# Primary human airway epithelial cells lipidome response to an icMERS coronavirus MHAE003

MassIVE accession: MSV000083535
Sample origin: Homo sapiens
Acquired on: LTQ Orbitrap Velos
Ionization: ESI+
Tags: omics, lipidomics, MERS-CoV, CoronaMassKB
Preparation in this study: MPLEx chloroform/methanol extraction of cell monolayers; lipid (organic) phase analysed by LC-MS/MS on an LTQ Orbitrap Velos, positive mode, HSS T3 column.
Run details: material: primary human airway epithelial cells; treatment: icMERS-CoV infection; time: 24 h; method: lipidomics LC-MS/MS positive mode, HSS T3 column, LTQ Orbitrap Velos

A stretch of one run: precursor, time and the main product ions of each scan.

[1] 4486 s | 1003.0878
{986.2675, 456}; {985.3492, 999}; {984.6058, 150}; {973.3794, 67}; {971.2783, 55}; {968.3718, 490};
{967.2002, 104}; {957.2095, 31}; {950.4485, 94}; {947.2147, 115}; {946.2047, 29}; {945.2946, 48};
{940.3362, 30}; {933.1307, 47}; {929.2898, 29}; {918.4357, 29}; {901.2794, 32}; {891.1455, 30};
{885.1295, 35}; {842.0826, 33}; {771.1334, 32}; {735.0629, 34}; {690.8806, 45}; {661.0388, 31};
{634.9613, 46}; {539.8422, 30}; {508.8736, 35}; {442.4586, 46}

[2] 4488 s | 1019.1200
{1001.0267, 737}; {962.8572, 734}; {864.2325, 664}; {812.4858, 671}; {762.2783, 591}; {671.6141, 763};
{637.4665, 632}; {486.8638, 657}; {291.8461, 764}; {233.8367, 739}; {209.7948, 758}; {184.0741, 999};
{145.1562, 649}

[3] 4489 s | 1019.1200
{1002.2239, 49}; {1001.3248, 999}; {984.4540, 48}; {983.4825, 86}; {970.4545, 28}; {964.2795, 147};
{963.1594, 56}; {962.1978, 23}; {961.2668, 34}

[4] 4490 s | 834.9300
{834.9313, 999}; {816.9184, 194}; {815.9129, 143}; {358.3953, 80}; {357.3921, 343}; {356.3888, 344};
{353.3974, 109}; {352.3939, 114}; {339.3820, 65}; {338.3779, 53}; {330.3645, 54}; {329.3609, 329};
{328.3574, 330}; {325.3657, 96}; {324.3626, 99}; {310.3467, 47}; {302.3323, 134}; {301.3295, 766};
{300.3261, 995}; {297.3347, 212}; {296.3313, 300}; {283.3190, 104}; {282.3157, 125}; {274.3012, 47};
{273.2983, 271}; {272.2949, 408}; {269.3035, 88}; {268.2998, 108}

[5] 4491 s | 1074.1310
{1074.1370, 999}; {1018.9194, 420}; {1002.7147, 75}; {950.8616, 85}; {844.0927, 93}; {836.3521, 82};
{772.8210, 74}; {756.8345, 77}; {748.1036, 86}; {672.0351, 80}; {521.5103, 80}; {339.0560, 76};
{260.1573, 72}; {249.7638, 71}; {220.0615, 66}; {209.9213, 79}; {204.1008, 94}; {95.0860, 94};
{91.9881, 77}

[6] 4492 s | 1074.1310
{1059.2581, 56}; {1058.3639, 371}; {1057.4143, 750}; {1056.6031, 226}; {1045.2415, 52}; {1040.5278, 195};
{1039.8771, 139}; {1028.1083, 999}; {1022.4772, 137}; {1020.3342, 49}; {1019.2860, 341}; {1017.4155, 88};
{1015.3295, 202}; {1012.4696, 48}; {1004.3594, 90}; {998.2125, 399}; {991.1616, 51}; {977.1101, 56};
{865.9266, 67}; {822.3618, 54}; {818.1946, 52}; {794.0393, 56}; {767.0227, 48}; {737.9712, 239};
{709.8027, 80}; {639.7775, 60}; {625.7280, 52}; {514.5328, 53}

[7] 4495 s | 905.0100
{888.2153, 999}; {887.3632, 698}; {886.3671, 684}; {605.9254, 254}; {603.7662, 97}; {591.9489, 149}

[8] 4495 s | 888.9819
{888.9823, 999}; {871.9772, 7}; {870.9719, 159}; {660.7432, 6}; {650.7151, 11}; {646.7209, 66};
{636.6985, 9}; {632.7055, 79}; {622.6854, 10}; {618.6906, 15}; {604.6771, 25}; {594.6530, 16};
{590.6592, 63}; {580.6391, 22}; {576.6438, 234}; {566.6224, 18}; {562.6283, 36}; {548.6144, 14};
{356.3877, 11}; {352.3930, 35}; {338.3779, 16}; {324.3618, 6}; {300.3260, 20}; {298.3100, 6};
{296.3306, 19}; {282.3153, 18}

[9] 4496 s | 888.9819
{872.2255, 999}; {871.1472, 891}; {646.9752, 67}; {632.8772, 71}; {604.9863, 70}; {576.8796, 172};
{567.0134, 76}; {548.7698, 64}

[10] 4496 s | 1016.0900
{998.0777, 237}; {952.3839, 131}; {899.3075, 138}; {791.9738, 138}; {718.3750, 158}; {657.4080, 145};
{517.4134, 131}; {464.9339, 145}; {323.9388, 133}; {269.1605, 124}; {259.1768, 126}; {237.1842, 153};
{217.1220, 999}; {189.0897, 230}; {161.0969, 142}; {160.0015, 136}; {106.9287, 135}

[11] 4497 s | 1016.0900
{1000.3932, 30}; {999.3920, 275}; {998.3464, 999}; {984.5289, 29}; {982.4381, 29}; {981.3762, 234};
{980.2845, 170}; {970.2246, 35}; {969.4553, 34}; {963.4288, 48}; {960.2573, 141}; {958.3734, 28};
{957.2350, 54}; {956.4105, 79}; {940.3616, 34}; {939.6687, 38}; {929.3158, 31}; {885.2214, 33};
{825.9532, 29}; {806.1517, 29}; {796.2285, 35}; {703.8494, 55}; {672.0950, 55}; {632.9448, 33};
{607.1309, 30}; {553.7622, 30}; {511.7522, 41}; {510.8924, 38}

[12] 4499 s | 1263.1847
{1247.6495, 740}; {1246.7905, 999}; {1245.5811, 141}; {1234.2028, 73}; {1232.5741, 74}; {1230.9994, 76};
{1228.5870, 69}; {1218.4697, 121}; {1208.7930, 132}; {1207.7164, 53}; {1206.6688, 72}; {1205.6008, 68};
{1204.6996, 192}; {1203.5951, 59}; {1188.2469, 55}; {1186.6335, 50}; {1175.5587, 50}; {1105.7408, 62};
{1055.4871, 50}; {1037.1509, 51}; {955.1641, 82}; {819.3097, 64}; {763.5531, 50}; {756.0979, 160};
{600.9070, 55}; {559.5753, 58}; {477.7250, 58}; {271.3056, 52}

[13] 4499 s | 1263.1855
{1246.5903, 854}; {1245.6129, 999}; {1244.8384, 425}; {1235.6875, 70}; {1233.8887, 87}; {1228.5686, 88};
{1227.5892, 140}; {1219.3480, 123}; {1207.9923, 66}; {1205.7168, 256}; {1202.1002, 102}; {1188.4825, 88};
{1179.5825, 85}; {1164.3893, 71}; {1162.7867, 72}; {1090.3916, 145}; {1038.4753, 97}; {1022.3259, 77};
{922.5737, 64}; {874.2189, 67}; {790.0016, 73}; {775.9062, 109}; {750.1461, 74}; {688.0082, 65};
{667.7824, 80}; {653.7982, 65}; {475.7479, 107}; {409.7811, 65}

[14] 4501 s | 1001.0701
{985.3606, 318}; {984.3734, 386}; {983.6588, 129}; {974.3236, 40}; {972.4330, 23}; {967.3197, 999};
{966.2323, 83}; {958.6422, 24}; {956.3165, 27}; {949.3110, 109}; {946.2612, 112}; {943.9484, 22};
{943.1556, 22}; {942.3235, 57}; {941.2531, 27}; {928.3290, 133}; {918.3986, 33}; {907.8442, 22};
{902.1333, 25}; {890.0625, 35}; {876.2500, 22}; {841.8781, 24}; {648.7279, 21}; {539.9519, 68};
{538.9071, 24}

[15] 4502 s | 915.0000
{898.2704, 902}; {897.2535, 999}; {896.2413, 92}; {886.4183, 32}; {885.1854, 39}; {883.2792, 49};
{881.2877, 51}; {880.3076, 213}; {879.1604, 43}; {873.2826, 66}; {859.2203, 53}; {858.2986, 119};
{857.2258, 204}; {856.1874, 59}; {854.9701, 88}; {841.2928, 35}; {831.2874, 46}; {817.1407, 344};
{775.2357, 36}; {747.0911, 32}; {679.0651, 43}; {649.0043, 57}; {618.9277, 32}; {592.9398, 46};
{590.9617, 48}; {578.8470, 34}; {536.7997, 41}; {494.7157, 52}

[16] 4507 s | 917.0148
{900.2346, 999}; {899.2590, 678}; {898.2919, 167}; {886.4792, 25}; {885.1689, 42}; {883.2549, 39};
{882.2290, 109}; {881.0861, 36}; {872.2495, 26}; {859.1699, 61}; {857.2909, 51}; {856.6525, 34};
{819.2737, 36}; {804.1923, 26}; {803.1685, 31}; {781.9277, 22}; {705.1729, 26}; {681.1436, 23};
{677.6044, 22}; {662.9984, 34}; {648.9341, 59}; {647.7936, 31}; {633.0143, 36}; {604.9508, 32};
{594.9696, 25}; {592.7406, 31}; {576.8511, 31}; {537.8347, 39}

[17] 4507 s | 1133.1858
{1133.1904, 999}; {1115.1422, 55}; {1093.1166, 32}; {1076.9938, 255}; {1020.9354, 173}; {853.3569, 35};
{795.8155, 26}; {642.3633, 30}; {629.5211, 72}; {613.6010, 38}; {548.4107, 29}; {354.7018, 27};
{344.4048, 33}; {263.9951, 40}

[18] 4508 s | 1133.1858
{1115.4565, 120}; {1078.3865, 21}; {1077.3547, 999}; {1076.3269, 83}; {1073.4719, 24}; {1021.3041, 140};
{629.8133, 23}

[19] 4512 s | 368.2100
{350.4105, 327}; {332.3922, 23}; {310.2342, 53}; {308.3344, 84}; {132.1507, 999}

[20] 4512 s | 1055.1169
{1038.1093, 703}; {999.9839, 999}; {813.6288, 477}; {441.6798, 424}; {408.4573, 372}; {141.9158, 401};
{116.1235, 387}; {91.1044, 457}

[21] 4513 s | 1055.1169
{1039.2977, 287}; {1038.3805, 999}; {1037.3962, 236}; {1027.5654, 31}; {1026.3345, 36}; {1022.4225, 35};
{1021.5240, 131}; {1020.3938, 159}; {1012.6133, 24}; {1009.7446, 25}; {1003.4937, 38}; {1000.2430, 153};
{999.3916, 56}; {998.3424, 73}; {997.2598, 65}; {996.3470, 135}; {994.1755, 25}; {983.3378, 40};
{982.4285, 58}; {980.5721, 29}; {972.6427, 26}; {970.8796, 34}; {954.3999, 48}; {910.0958, 32};
{818.2152, 25}; {804.7014, 27}; {803.9015, 78}; {746.9586, 25}

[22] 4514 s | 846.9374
{830.2179, 442}; {829.1727, 999}; {590.9108, 217}

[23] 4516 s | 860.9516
{860.9509, 999}; {842.9409, 43}; {841.9219, 11}; {520.5787, 9}; {357.3910, 19}; {356.3883, 260};
{352.3929, 25}; {338.3775, 41}; {328.3564, 28}; {301.3296, 17}; {300.3257, 405}; {299.3134, 11};
{298.3103, 15}; {296.3307, 34}; {282.3154, 60}; {185.0774, 9}; {184.0730, 51}; {111.1167, 8};
{97.1012, 11}

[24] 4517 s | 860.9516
{844.2045, 999}; {843.2568, 505}; {842.2928, 115}; {831.2216, 40}; {826.1948, 21}; {825.3147, 30};
{815.1327, 27}; {802.9912, 25}; {801.0469, 25}; {800.3313, 25}; {608.7088, 38}; {606.0472, 23};
{592.9852, 26}; {520.8516, 21}

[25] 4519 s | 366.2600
{349.3658, 999}; {331.4128, 238}; {324.1873, 168}; {316.2153, 63}; {308.0311, 56}; {306.9148, 44};
{306.0657, 791}; {303.3029, 53}; {291.2535, 64}; {287.9141, 72}; {285.2677, 74}; {279.2327, 122};
{271.2371, 44}; {220.1907, 58}; {212.2020, 70}; {211.1422, 47}; {191.1510, 50}; {154.1873, 74};
{131.1601, 54}

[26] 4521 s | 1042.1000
{1025.4767, 131}; {1024.4373, 999}; {1023.6831, 266}; {1014.5177, 47}; {1012.3055, 47}; {1010.4070, 48};
{1007.4180, 62}; {1006.3975, 156}; {1000.4407, 36}; {999.1450, 50}; {998.0576, 32}; {996.5741, 45};
{986.4470, 127}; {985.4120, 45}; {984.3881, 67}; {983.2866, 52}; {982.3484, 130}; {968.1553, 63};
{940.2867, 36}; {910.3867, 33}; {884.2723, 32}; {842.0372, 40}; {536.9094, 39}

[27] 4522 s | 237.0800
{237.0828, 117}; {195.0358, 999}; {134.9785, 42}; {116.9680, 373}

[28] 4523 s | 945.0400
{928.2786, 999}; {927.3787, 725}; {926.5490, 221}; {915.3628, 39}; {913.2399, 53}; {910.3141, 65};
{909.2225, 43}; {903.3910, 27}; {900.4740, 21}; {899.3013, 43}; {888.3406, 23}; {887.1934, 77};
{886.2076, 46}; {885.2013, 76}; {860.0441, 26}; {856.7616, 21}; {625.3911, 22}; {620.9009, 33};
{619.9200, 27}; {590.8434, 26}; {589.8771, 39}

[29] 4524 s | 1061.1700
{1017.8796, 104}; {1002.8900, 83}; {854.1483, 78}; {844.6154, 96}; {816.1010, 104}; {769.6490, 108};
{750.0890, 89}; {703.8477, 89}; {672.0389, 87}; {527.3553, 93}; {514.2090, 91}; {411.8445, 85};
{351.1802, 80}; {324.3247, 90}; {241.2418, 79}; {232.2806, 89}; {185.0745, 107}; {184.0732, 999};
{157.8745, 86}; {155.0003, 79}; {111.9897, 85}

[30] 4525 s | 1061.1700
{1044.3611, 86}; {1043.3502, 999}; {1026.3910, 86}; {1025.3798, 85}; {1006.3215, 120}; {1005.3879, 67};
{984.3574, 21}

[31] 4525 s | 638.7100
{638.7092, 999}; {620.6982, 200}; {619.6950, 521}; {381.4288, 45}; {380.4247, 24}; {357.3921, 59};
{356.3886, 42}; {354.4003, 95}; {353.3972, 513}; {352.3939, 343}; {339.3817, 27}; {338.3783, 17};
{329.3608, 51}; {328.3575, 42}; {326.3694, 77}; {325.3661, 489}; {324.3626, 389}; {311.3497, 27};
{310.3464, 22}; {297.3349, 40}; {296.3313, 38}

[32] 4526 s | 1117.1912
{1060.9513, 999}; {1045.4829, 616}; {861.3124, 582}; {759.8478, 586}; {662.4330, 509}; {553.3055, 593};
{453.9787, 643}; {426.9767, 455}; {271.8632, 476}; {258.2268, 544}; {257.0887, 473}; {232.0137, 438};
{176.0228, 507}; {108.9597, 507}; {98.0803, 438}; {95.9974, 460}

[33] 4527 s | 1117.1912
{1101.4875, 79}; {1100.2953, 286}; {1099.4736, 999}; {1087.2330, 78}; {1082.7904, 114}; {1061.2913, 792};
{1059.5499, 72}; {1058.5909, 82}; {1057.3292, 128}; {1043.5568, 102}; {1026.2800, 83}; {1005.2863, 77};
{995.0881, 100}; {993.4978, 112}; {977.1567, 76}; {865.1053, 148}; {864.0133, 113}; {861.2925, 94};
{823.2495, 81}; {818.2848, 247}; {812.9442, 72}; {809.2726, 141}; {762.3663, 92}; {697.2709, 69};
{661.1619, 102}; {655.0334, 129}; {556.6722, 103}; {366.6763, 91}

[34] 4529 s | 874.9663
{858.2183, 999}; {857.2686, 921}; {689.9083, 127}; {575.8558, 94}; {562.8869, 90}

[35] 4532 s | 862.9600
{862.9605, 999}; {844.9495, 42}; {843.9464, 69}; {358.3954, 23}; {357.3924, 156}; {356.3893, 180};
{353.3976, 38}; {352.3941, 42}; {339.3821, 17}; {338.3787, 22}; {329.3610, 18}; {328.3581, 27};
{302.3327, 30}; {301.3298, 222}; {300.3264, 349}; {298.3386, 7}; {297.3351, 56}; {296.3315, 82};
{283.3193, 23}; {282.3160, 36}; {272.2954, 14}

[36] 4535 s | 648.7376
{649.0557, 6}; {649.0037, 6}; {648.9554, 7}; {648.9072, 5}; {648.7371, 999}; {648.5541, 6};
{648.5054, 6}; {648.4578, 7}; {648.4031, 5}; {648.3588, 5}; {647.7271, 318}

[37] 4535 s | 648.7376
{649.0688, 999}; {648.2623, 369}

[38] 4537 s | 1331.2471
{1315.8649, 34}; {1314.5978, 999}; {1313.8008, 116}; {1313.0449, 176}; {1304.8438, 64}; {1300.8309, 56};
{1273.3241, 63}; {1271.3416, 56}; {1257.7518, 51}; {1146.4098, 37}; {1108.3103, 36}; {1028.2529, 40};
{839.3346, 39}; {822.2441, 50}; {756.1052, 34}; {694.9854, 63}; {694.1506, 42}; {693.0024, 36};
{668.1150, 58}; {667.1147, 433}; {666.0669, 694}; {665.0261, 415}; {619.8259, 57}; {613.7531, 36};
{545.9206, 41}; {509.6723, 61}; {463.6696, 70}; {407.7277, 48}

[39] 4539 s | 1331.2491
{1320.3755, 113}; {1316.6819, 999}; {1315.7150, 543}; {1314.9594, 340}; {1301.9862, 80}; {1297.9380, 88};
{1276.8224, 77}; {1275.6803, 106}; {1274.8687, 148}; {1274.0808, 70}; {1159.7358, 54}; {1028.3169, 89};
{1022.1437, 107}; {874.2279, 57}; {750.7657, 86}; {731.0942, 63}; {728.0211, 78}; {722.9166, 170};
{701.1083, 99}; {694.8569, 132}; {682.2201, 83}; {666.9775, 111}; {639.9897, 108}; {620.9172, 98};
{614.7639, 57}; {599.8663, 71}; {545.6735, 70}; {474.7942, 60}

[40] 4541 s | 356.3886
{348.4296, 196}; {327.7512, 238}; {326.8570, 265}; {324.6506, 290}; {315.3615, 198}; {314.3745, 999};
{313.3512, 414}; {280.7703, 188}; {273.8831, 142}; {254.9989, 153}; {237.2921, 128}; {231.2423, 195};
{227.2872, 171}; {213.2347, 109}; {212.2404, 144}; {201.1637, 114}; {183.8577, 264}; {180.9561, 112};
{103.0987, 963}

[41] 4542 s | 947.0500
{929.0110, 182}; {849.8924, 693}; {848.8948, 999}; {785.2764, 155}; {627.3442, 194}; {356.3895, 493};
{352.3939, 240}; {321.0393, 183}; {300.3226, 333}; {297.9691, 179}; {247.1819, 226}; {183.1380, 187};
{161.1975, 164}; {146.8346, 190}; {144.8345, 189}; {98.1071, 182}; {92.9909, 167}

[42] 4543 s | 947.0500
{938.1562, 22}; {931.2124, 46}; {930.2819, 999}; {929.4656, 520}; {928.4387, 246}; {915.2767, 20};
{912.2584, 42}; {901.5911, 55}; {897.0859, 37}; {891.3424, 21}; {888.9976, 52}; {888.0637, 47};
{887.1949, 58}; {849.1837, 46}; {684.0591, 23}; {663.1677, 36}; {620.8601, 21}; {607.0187, 31};
{593.9879, 76}; {592.9059, 48}; {591.8622, 65}; {590.8644, 102}; {578.0745, 27}; {340.7029, 25}

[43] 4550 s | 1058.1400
{1040.1407, 238}; {1039.0583, 123}; {703.4255, 121}; {683.1270, 150}; {599.9334, 109}; {485.9348, 107};
{458.3866, 114}; {450.7060, 128}; {388.6710, 110}; {313.3257, 118}; {265.9990, 104}; {240.0232, 113};
{217.1221, 307}; {193.0629, 117}; {188.8962, 100}; {184.0728, 999}; {123.1171, 132}

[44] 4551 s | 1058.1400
{1041.4866, 534}; {1040.4508, 999}; {1039.6387, 227}; {1028.4991, 78}; {1024.5146, 85}; {1023.5720, 171};
{1022.6200, 157}; {1015.3835, 110}; {1014.3566, 82}; {1005.3989, 82}; {1004.6744, 40}; {1002.2854, 93};
{1000.1913, 95}; {998.6139, 85}; {974.3713, 41}; {928.3102, 42}; {918.0444, 41}; {862.3383, 43};
{848.0461, 46}; {846.3357, 57}; {817.3458, 42}; {806.0347, 47}; {774.1649, 40}; {772.5118, 40};
{759.1865, 67}; {549.6328, 50}; {539.0162, 40}; {508.0923, 41}

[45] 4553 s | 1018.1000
{1001.3536, 999}; {1000.1951, 252}; {984.8401, 34}; {983.2208, 49}; {958.3862, 45}; {957.3136, 55};
{955.3086, 42}; {934.2109, 30}; {933.0033, 42}; {906.0894, 51}; {890.4376, 32}; {887.3751, 33};
{664.0183, 39}; {662.0403, 28}; {650.2933, 31}; {551.8762, 34}

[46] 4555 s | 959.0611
{942.3358, 999}; {941.3406, 492}; {940.5190, 186}; {929.4697, 26}; {924.3597, 73}; {923.3804, 29};
{914.4647, 25}; {913.4052, 27}; {901.2762, 85}; {900.2350, 35}; {899.4661, 59}; {846.3339, 28};
{652.0886, 29}; {650.9917, 74}; {576.9197, 25}; {300.7014, 32}

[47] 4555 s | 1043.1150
{1035.6661, 815}; {973.3812, 780}; {921.5908, 845}; {833.7313, 784}; {794.9193, 645}; {786.0783, 757};
{731.9065, 822}; {610.6877, 843}; {604.1710, 838}; {598.5196, 928}; {424.1164, 808}; {374.3592, 851};
{272.0057, 778}; {243.1726, 999}; {107.0282, 755}; {103.9617, 750}; {97.0408, 661}

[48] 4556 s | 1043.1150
{1028.2878, 32}; {1027.3412, 478}; {1026.4241, 662}; {1025.6183, 90}; {1014.4991, 69}; {1013.4451, 30};
{1010.1566, 70}; {1009.3691, 999}; {1008.3583, 84}; {1002.3248, 29}; {1000.0319, 27}; {998.4806, 33};
{997.5590, 52}; {991.3805, 132}; {988.2748, 84}; {986.0166, 31}; {984.4822, 54}; {981.5626, 27};
{970.4077, 45}; {966.3219, 25}; {960.3477, 51}; {950.4288, 37}; {932.0157, 49}; {918.4553, 39};
{791.8824, 40}; {763.1079, 26}; {595.8458, 33}; {538.7842, 45}

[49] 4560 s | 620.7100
{603.7157, 501}; {602.7368, 999}

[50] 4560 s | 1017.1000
{988.9381, 351}; {696.5425, 341}; {662.7110, 999}; {632.3654, 341}; {615.1216, 331}; {594.3301, 354};
{562.6199, 465}; {440.7244, 346}; {407.6629, 322}; {187.9461, 334}; {184.0730, 528}; {137.8555, 379};
{106.9546, 316}; {101.1153, 383}

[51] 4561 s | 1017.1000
{1001.3855, 25}; {1000.3625, 999}; {999.3517, 199}; {987.4784, 24}; {981.8094, 22}; {958.2881, 27};
{957.2585, 20}; {956.3215, 30}; {662.9280, 37}; {606.9121, 39}
